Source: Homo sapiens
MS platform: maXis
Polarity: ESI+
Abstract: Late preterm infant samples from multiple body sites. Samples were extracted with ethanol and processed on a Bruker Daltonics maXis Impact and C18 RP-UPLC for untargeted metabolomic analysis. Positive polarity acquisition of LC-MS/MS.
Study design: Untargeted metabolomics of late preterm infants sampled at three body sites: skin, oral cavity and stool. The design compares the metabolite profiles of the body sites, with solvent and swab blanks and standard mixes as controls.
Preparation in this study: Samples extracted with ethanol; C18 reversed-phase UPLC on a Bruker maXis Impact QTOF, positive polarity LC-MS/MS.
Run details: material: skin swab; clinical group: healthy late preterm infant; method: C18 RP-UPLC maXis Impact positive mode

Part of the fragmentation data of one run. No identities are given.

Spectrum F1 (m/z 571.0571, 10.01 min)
mz=571.0565 ab=999, mz=249.0657 ab=40, mz=204.0939 ab=45, mz=203.0960 ab=36, mz=174.0757 ab=47

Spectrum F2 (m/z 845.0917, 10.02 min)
mz=845.0906 ab=999, mz=843.5823 ab=96, mz=737.5096 ab=21, mz=565.3995 ab=15, mz=563.3767 ab=19, mz=505.3431 ab=17, mz=447.3009 ab=18, mz=186.1255 ab=17, mz=175.1337 ab=19, mz=117.0895 ab=16

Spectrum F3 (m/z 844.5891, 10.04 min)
mz=844.5889 ab=999, mz=737.5147 ab=22, mz=389.2532 ab=17, mz=337.1131 ab=18, mz=215.1423 ab=16, mz=186.1273 ab=14, mz=117.0904 ab=19

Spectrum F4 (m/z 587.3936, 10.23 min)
mz=558.0189 ab=999, mz=505.3320 ab=457, mz=481.2282 ab=448, mz=409.2759 ab=438, mz=261.1433 ab=537, mz=233.1154 ab=467, mz=232.1140 ab=631, mz=203.0982 ab=485, mz=174.0700 ab=485, mz=155.0776 ab=495

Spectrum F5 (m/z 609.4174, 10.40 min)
mz=609.4166 ab=999, mz=447.2971 ab=21, mz=409.2711 ab=17, mz=389.2535 ab=12, mz=380.2432 ab=15, mz=261.1380 ab=22, mz=232.1151 ab=23, mz=203.0978 ab=24, mz=174.0737 ab=20, mz=155.0787 ab=19

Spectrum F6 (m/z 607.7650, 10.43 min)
mz=597.3340 ab=547, mz=505.3434 ab=709, mz=467.3171 ab=628, mz=447.3005 ab=647, mz=438.2896 ab=814, mz=249.0640 ab=509, mz=233.1157 ab=438, mz=232.1031 ab=385, mz=203.0941 ab=999, mz=174.0691 ab=837

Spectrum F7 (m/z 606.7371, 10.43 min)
mz=505.3362 ab=999, mz=496.3395 ab=629, mz=467.3127 ab=773, mz=447.2913 ab=999, mz=409.2733 ab=939, mz=313.2029 ab=635, mz=232.1178 ab=635, mz=203.0958 ab=811, mz=174.0742 ab=585, mz=155.0814 ab=662

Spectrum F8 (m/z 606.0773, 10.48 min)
mz=563.3815 ab=735, mz=525.8571 ab=739, mz=447.2933 ab=999, mz=438.2947 ab=939, mz=409.2731 ab=995, mz=389.2528 ab=843, mz=380.7517 ab=723, mz=380.2469 ab=695, mz=174.0730 ab=835, mz=117.0923 ab=699

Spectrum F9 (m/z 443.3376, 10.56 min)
mz=443.3350 ab=999, mz=441.3260 ab=64, mz=399.2422 ab=67, mz=133.9789 ab=64

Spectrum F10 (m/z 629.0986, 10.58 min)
mz=629.0972 ab=999, mz=627.4177 ab=22, mz=621.4277 ab=44, mz=447.2971 ab=47, mz=409.2692 ab=22, mz=286.8871 ab=53, mz=174.0735 ab=29

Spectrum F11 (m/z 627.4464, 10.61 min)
mz=625.0391 ab=221, mz=624.3785 ab=84, mz=624.0397 ab=999, mz=542.0189 ab=168, mz=447.2824 ab=73, mz=438.2869 ab=75, mz=389.2576 ab=72, mz=371.2433 ab=71, mz=232.1170 ab=149, mz=174.0723 ab=80

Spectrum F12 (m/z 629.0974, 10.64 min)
mz=629.0983 ab=999, mz=622.4287 ab=18, mz=563.3883 ab=17, mz=505.3372 ab=20, mz=496.3300 ab=17, mz=447.2935 ab=20, mz=438.2895 ab=22, mz=389.2552 ab=29, mz=175.1338 ab=18, mz=117.0922 ab=20

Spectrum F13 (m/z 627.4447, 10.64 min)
mz=625.0381 ab=343, mz=624.0386 ab=999, mz=621.4199 ab=157, mz=563.3809 ab=153, mz=505.3397 ab=206, mz=447.2948 ab=144, mz=438.2904 ab=122, mz=409.2744 ab=125, mz=389.2542 ab=145, mz=174.0731 ab=116

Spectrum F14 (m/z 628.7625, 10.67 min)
mz=628.7639 ab=999, mz=563.3860 ab=18, mz=447.2968 ab=28, mz=438.2910 ab=18, mz=409.2687 ab=15, mz=389.2435 ab=14, mz=313.2048 ab=12, mz=232.1166 ab=20, mz=175.1347 ab=17, mz=155.0781 ab=14

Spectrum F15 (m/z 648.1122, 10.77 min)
mz=648.1083 ab=999, mz=603.4133 ab=46, mz=525.3479 ab=48, mz=467.3159 ab=52, mz=338.1046 ab=47, mz=337.1069 ab=796

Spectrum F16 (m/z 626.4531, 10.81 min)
mz=624.0385 ab=274, mz=623.3752 ab=37, mz=623.0353 ab=999, mz=622.0275 ab=21, mz=559.0239 ab=24, mz=541.0115 ab=96, mz=540.0112 ab=27, mz=478.9954 ab=25, mz=476.9957 ab=20

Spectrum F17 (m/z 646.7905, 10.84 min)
mz=563.3786 ab=321, mz=505.3408 ab=389, mz=447.2995 ab=513, mz=438.7946 ab=299, mz=438.2913 ab=234, mz=409.2687 ab=223, mz=389.2534 ab=297, mz=337.1079 ab=999, mz=261.1367 ab=285, mz=155.0811 ab=231

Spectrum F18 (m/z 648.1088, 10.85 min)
mz=648.1101 ab=999, mz=621.4228 ab=31, mz=496.3309 ab=26, mz=447.2967 ab=35, mz=438.2923 ab=27, mz=409.2734 ab=27, mz=380.2471 ab=28, mz=337.1063 ab=152, mz=331.2124 ab=26, mz=117.0916 ab=25

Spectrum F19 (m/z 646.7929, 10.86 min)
mz=563.3864 ab=198, mz=554.3726 ab=181, mz=467.3059 ab=182, mz=447.2995 ab=319, mz=438.3000 ab=239, mz=409.2697 ab=200, mz=389.2559 ab=234, mz=380.2526 ab=227, mz=337.1083 ab=999, mz=232.1128 ab=211

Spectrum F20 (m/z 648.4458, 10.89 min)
mz=648.4446 ab=999, mz=563.3759 ab=24, mz=505.3349 ab=22, mz=496.3311 ab=29, mz=467.3098 ab=20, mz=447.2975 ab=26, mz=438.2929 ab=23, mz=389.2550 ab=22, mz=337.1076 ab=104, mz=174.0749 ab=19

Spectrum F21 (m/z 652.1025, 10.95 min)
mz=650.1053 ab=26, mz=649.7773 ab=70, mz=649.4512 ab=150, mz=649.1137 ab=563, mz=648.7797 ab=999, mz=648.4431 ab=751, mz=648.1137 ab=59, mz=338.1104 ab=83, mz=337.1079 ab=293

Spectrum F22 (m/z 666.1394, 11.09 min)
mz=621.4240 ab=650, mz=563.3811 ab=695, mz=505.3379 ab=400, mz=496.3350 ab=400, mz=467.3132 ab=508, mz=447.2952 ab=999, mz=438.2949 ab=355, mz=409.2688 ab=420, mz=313.1977 ab=346, mz=186.1256 ab=585

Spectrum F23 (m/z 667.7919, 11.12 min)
mz=667.7930 ab=999, mz=621.4192 ab=42, mz=563.3772 ab=28, mz=505.3408 ab=31, mz=496.3298 ab=29, mz=467.3115 ab=26, mz=447.2938 ab=36, mz=438.2928 ab=36, mz=409.2696 ab=46, mz=380.2486 ab=22

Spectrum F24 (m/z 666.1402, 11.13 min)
mz=621.4233 ab=999, mz=563.3794 ab=535, mz=505.3389 ab=627, mz=467.3145 ab=870, mz=447.2935 ab=683, mz=438.2957 ab=817, mz=389.2603 ab=529, mz=380.2503 ab=532, mz=175.1355 ab=619, mz=174.0749 ab=624

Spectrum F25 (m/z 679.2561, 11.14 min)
mz=677.4140 ab=129, mz=366.1422 ab=235, mz=366.1042 ab=53, mz=365.1378 ab=999, mz=365.0424 ab=54, mz=338.1117 ab=179, mz=337.1070 ab=726, mz=292.8780 ab=84, mz=290.8743 ab=54, mz=288.8842 ab=92

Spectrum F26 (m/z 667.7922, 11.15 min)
mz=667.7921 ab=999, mz=621.4172 ab=35, mz=563.3785 ab=36, mz=505.3396 ab=31, mz=496.3306 ab=36, mz=467.3116 ab=30, mz=447.2948 ab=46, mz=438.2947 ab=33, mz=409.2634 ab=36, mz=389.2549 ab=31

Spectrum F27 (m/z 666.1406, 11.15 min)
mz=621.4286 ab=472, mz=563.3790 ab=387, mz=505.3358 ab=516, mz=467.3123 ab=398, mz=447.2963 ab=576, mz=438.2906 ab=999, mz=409.2659 ab=502, mz=389.2538 ab=429, mz=380.2472 ab=614, mz=175.1343 ab=350

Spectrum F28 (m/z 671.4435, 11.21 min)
mz=669.1302 ab=52, mz=668.8541 ab=22, mz=668.7953 ab=215, mz=668.4601 ab=711, mz=668.1261 ab=999, mz=667.7926 ab=891, mz=667.4571 ab=67, mz=621.4201 ab=33, mz=563.3773 ab=22, mz=386.8075 ab=20

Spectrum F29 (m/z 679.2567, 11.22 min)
mz=677.4622 ab=97, mz=677.4125 ab=238, mz=367.1438 ab=72, mz=366.1413 ab=259, mz=365.1388 ab=999, mz=365.0780 ab=53, mz=338.1086 ab=150, mz=337.1073 ab=661, mz=288.8823 ab=87, mz=99.0783 ab=53

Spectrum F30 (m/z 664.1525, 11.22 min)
mz=563.3828 ab=617, mz=505.3369 ab=846, mz=467.8110 ab=607, mz=467.3133 ab=946, mz=447.2971 ab=639, mz=438.2910 ab=846, mz=409.7716 ab=649, mz=409.2695 ab=999, mz=389.2543 ab=979, mz=380.2462 ab=679

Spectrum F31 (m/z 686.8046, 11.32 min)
mz=686.8043 ab=999, mz=679.4582 ab=65, mz=505.3324 ab=39, mz=467.8115 ab=46, mz=467.3123 ab=52, mz=447.2963 ab=51, mz=409.2682 ab=95, mz=389.2534 ab=40, mz=380.2502 ab=61, mz=337.1117 ab=44

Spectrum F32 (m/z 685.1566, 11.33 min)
mz=679.4624 ab=753, mz=563.3781 ab=639, mz=554.3730 ab=677, mz=496.3267 ab=584, mz=467.3146 ab=999, mz=447.2986 ab=846, mz=409.2652 ab=906, mz=337.1155 ab=606, mz=186.1257 ab=688, mz=174.0728 ab=470

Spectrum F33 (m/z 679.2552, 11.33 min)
mz=677.4570 ab=102, mz=677.4042 ab=120, mz=676.7911 ab=96, mz=496.3292 ab=65, mz=409.2708 ab=89, mz=366.1435 ab=126, mz=365.1400 ab=999, mz=338.1153 ab=93, mz=337.1072 ab=391, mz=288.8813 ab=67

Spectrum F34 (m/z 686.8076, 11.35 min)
mz=686.8037 ab=999, mz=679.4737 ab=49, mz=621.4199 ab=34, mz=563.3802 ab=38, mz=554.3691 ab=60, mz=505.3376 ab=39, mz=447.2975 ab=54, mz=438.2875 ab=79, mz=437.2890 ab=33, mz=337.1076 ab=35

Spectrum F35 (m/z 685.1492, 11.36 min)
mz=679.4625 ab=586, mz=621.4153 ab=647, mz=505.3351 ab=945, mz=447.3024 ab=747, mz=438.2875 ab=999, mz=409.2658 ab=625, mz=380.2494 ab=474, mz=351.2271 ab=877, mz=186.1271 ab=507, mz=117.0906 ab=464

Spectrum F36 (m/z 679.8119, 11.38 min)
mz=525.3527 ab=112, mz=505.3350 ab=101, mz=467.3121 ab=114, mz=409.2681 ab=151, mz=389.2587 ab=116, mz=366.1451 ab=195, mz=365.1403 ab=999, mz=338.1101 ab=107, mz=337.1072 ab=364, mz=117.0916 ab=92

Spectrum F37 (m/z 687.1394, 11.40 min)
mz=687.1387 ab=999, mz=679.4612 ab=45, mz=621.4224 ab=38, mz=563.3782 ab=47, mz=505.3389 ab=42, mz=467.3147 ab=30, mz=447.2968 ab=41, mz=438.2920 ab=36, mz=409.2694 ab=43, mz=380.2443 ab=40

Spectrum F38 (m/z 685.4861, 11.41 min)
mz=621.4208 ab=564, mz=563.3766 ab=542, mz=525.3536 ab=599, mz=505.3391 ab=732, mz=496.3364 ab=524, mz=467.3130 ab=674, mz=447.2954 ab=712, mz=438.2932 ab=785, mz=409.2675 ab=999, mz=186.1261 ab=683

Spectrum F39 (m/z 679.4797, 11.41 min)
mz=505.3365 ab=165, mz=496.8383 ab=172, mz=467.3035 ab=215, mz=447.2977 ab=162, mz=438.7969 ab=161, mz=409.2720 ab=172, mz=389.2548 ab=168, mz=366.1402 ab=202, mz=365.1384 ab=999, mz=337.1071 ab=493

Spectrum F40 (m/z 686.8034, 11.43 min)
mz=686.8049 ab=999, mz=679.4631 ab=35, mz=621.4171 ab=37, mz=563.3775 ab=39, mz=467.3109 ab=43, mz=447.2968 ab=66, mz=438.2897 ab=48, mz=409.2690 ab=40, mz=389.2539 ab=51, mz=186.1251 ab=32

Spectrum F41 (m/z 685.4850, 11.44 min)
mz=679.4676 ab=525, mz=621.4196 ab=571, mz=563.3782 ab=490, mz=525.3513 ab=482, mz=505.3380 ab=585, mz=496.3316 ab=540, mz=467.3108 ab=749, mz=447.2978 ab=678, mz=438.2936 ab=797, mz=409.2709 ab=999

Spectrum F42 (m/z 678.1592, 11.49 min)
mz=621.4263 ab=134, mz=496.3273 ab=174, mz=467.3147 ab=242, mz=447.3021 ab=177, mz=438.2902 ab=210, mz=409.2724 ab=319, mz=380.2475 ab=213, mz=366.1394 ab=230, mz=365.1375 ab=999, mz=337.1060 ab=572

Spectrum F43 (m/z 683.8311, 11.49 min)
mz=679.4728 ab=549, mz=525.8536 ab=535, mz=525.3518 ab=597, mz=505.3343 ab=554, mz=496.3344 ab=572, mz=467.3108 ab=716, mz=447.2920 ab=701, mz=438.2909 ab=860, mz=409.2700 ab=999, mz=389.2558 ab=752

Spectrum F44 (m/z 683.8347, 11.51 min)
mz=679.4600 ab=914, mz=621.4225 ab=719, mz=505.3428 ab=663, mz=496.3311 ab=714, mz=467.3104 ab=972, mz=447.2967 ab=771, mz=438.7905 ab=714, mz=438.2915 ab=823, mz=409.2695 ab=999, mz=380.2477 ab=928

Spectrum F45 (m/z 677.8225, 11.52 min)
mz=525.3505 ab=138, mz=496.8327 ab=135, mz=496.3354 ab=246, mz=467.3120 ab=228, mz=447.3033 ab=175, mz=438.2924 ab=226, mz=380.2463 ab=244, mz=366.1427 ab=221, mz=365.1379 ab=999, mz=337.1062 ab=530

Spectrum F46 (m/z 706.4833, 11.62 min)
mz=706.4872 ab=999, mz=621.4153 ab=57, mz=554.3731 ab=47, mz=467.3098 ab=69, mz=447.3018 ab=49, mz=438.2910 ab=45, mz=409.7755 ab=41, mz=389.2443 ab=47, mz=366.1388 ab=102, mz=365.1388 ab=653

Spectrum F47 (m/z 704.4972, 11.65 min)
mz=679.4672 ab=134, mz=554.3717 ab=235, mz=467.8160 ab=146, mz=467.3130 ab=125, mz=447.2917 ab=226, mz=438.7945 ab=181, mz=438.2891 ab=215, mz=409.2685 ab=156, mz=366.1405 ab=158, mz=365.1357 ab=999

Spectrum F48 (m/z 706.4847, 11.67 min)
mz=706.4869 ab=999, mz=621.4200 ab=34, mz=467.3115 ab=53, mz=447.2953 ab=35, mz=438.2929 ab=33, mz=409.2701 ab=42, mz=380.2473 ab=39, mz=366.1424 ab=37, mz=365.1387 ab=263, mz=117.0925 ab=34

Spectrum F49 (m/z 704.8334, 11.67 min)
mz=621.4232 ab=231, mz=525.3557 ab=174, mz=505.3310 ab=166, mz=496.3301 ab=256, mz=467.3156 ab=220, mz=438.2886 ab=271, mz=409.7723 ab=173, mz=389.2509 ab=235, mz=366.1440 ab=244, mz=365.1381 ab=999

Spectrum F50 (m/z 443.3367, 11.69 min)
mz=443.3369 ab=999, mz=399.2377 ab=55, mz=389.1709 ab=84, mz=315.0981 ab=99, mz=179.0721 ab=56

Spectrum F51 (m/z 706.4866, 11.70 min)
mz=706.4865 ab=999, mz=621.4206 ab=55, mz=496.3311 ab=50, mz=467.3131 ab=45, mz=447.2940 ab=37, mz=409.2719 ab=45, mz=389.2509 ab=45, mz=366.1385 ab=61, mz=365.1406 ab=160, mz=175.1344 ab=36

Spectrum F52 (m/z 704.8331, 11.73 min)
mz=679.4615 ab=344, mz=621.4226 ab=271, mz=563.3763 ab=309, mz=525.8519 ab=303, mz=505.3369 ab=382, mz=467.3089 ab=439, mz=447.2948 ab=395, mz=438.2904 ab=365, mz=409.2676 ab=261, mz=365.1375 ab=999

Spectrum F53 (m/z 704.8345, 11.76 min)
mz=679.4630 ab=351, mz=621.4225 ab=427, mz=563.3776 ab=397, mz=467.3105 ab=329, mz=447.2933 ab=327, mz=438.2880 ab=385, mz=409.2682 ab=478, mz=389.2523 ab=450, mz=380.2439 ab=378, mz=365.1379 ab=999

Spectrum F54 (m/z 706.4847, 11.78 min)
mz=706.4855 ab=999, mz=679.4651 ab=37, mz=525.3461 ab=39, mz=496.3352 ab=39, mz=467.3121 ab=44, mz=447.2917 ab=36, mz=438.2863 ab=45, mz=409.2694 ab=38, mz=389.2509 ab=40, mz=365.1381 ab=100

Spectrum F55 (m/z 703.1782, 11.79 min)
mz=679.4696 ab=655, mz=621.4159 ab=781, mz=505.3334 ab=923, mz=467.3077 ab=741, mz=447.2957 ab=819, mz=438.2869 ab=756, mz=409.7689 ab=669, mz=409.2698 ab=999, mz=380.2502 ab=820, mz=365.1366 ab=981

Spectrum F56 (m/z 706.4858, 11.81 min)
mz=706.4857 ab=999, mz=679.4636 ab=38, mz=621.4188 ab=30, mz=496.3294 ab=35, mz=467.3094 ab=37, mz=447.2935 ab=34, mz=438.2896 ab=41, mz=409.2697 ab=34, mz=389.2480 ab=30, mz=365.1355 ab=86

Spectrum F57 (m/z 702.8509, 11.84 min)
mz=679.4614 ab=864, mz=505.3364 ab=887, mz=496.3305 ab=832, mz=467.3109 ab=999, mz=447.2944 ab=647, mz=438.2864 ab=730, mz=409.2701 ab=918, mz=389.2537 ab=884, mz=380.2480 ab=820, mz=365.1401 ab=848

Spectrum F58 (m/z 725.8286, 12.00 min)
mz=725.8308 ab=999, mz=679.4702 ab=39, mz=583.4025 ab=37, mz=496.8436 ab=35, mz=496.3282 ab=39, mz=467.3076 ab=46, mz=447.2958 ab=34, mz=409.2686 ab=50, mz=389.2486 ab=49

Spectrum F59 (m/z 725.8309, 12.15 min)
mz=725.8301 ab=999, mz=720.9490 ab=10, mz=706.4721 ab=10, mz=706.1403 ab=14, mz=554.8557 ab=11, mz=496.3288 ab=13, mz=438.2876 ab=25

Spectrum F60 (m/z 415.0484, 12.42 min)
mz=283.0251 ab=258, mz=265.0173 ab=70, mz=238.9999 ab=209, mz=230.9971 ab=54, mz=212.9854 ab=109, mz=195.0103 ab=110, mz=150.9848 ab=89, mz=150.0628 ab=116, mz=149.0599 ab=999, mz=105.0337 ab=272

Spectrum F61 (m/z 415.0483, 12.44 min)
mz=283.0263 ab=232, mz=265.0150 ab=78, mz=239.0007 ab=212, mz=230.9944 ab=56, mz=212.9823 ab=97, mz=195.0110 ab=72, mz=150.9824 ab=94, mz=150.0633 ab=160, mz=149.0592 ab=999, mz=105.0332 ab=237
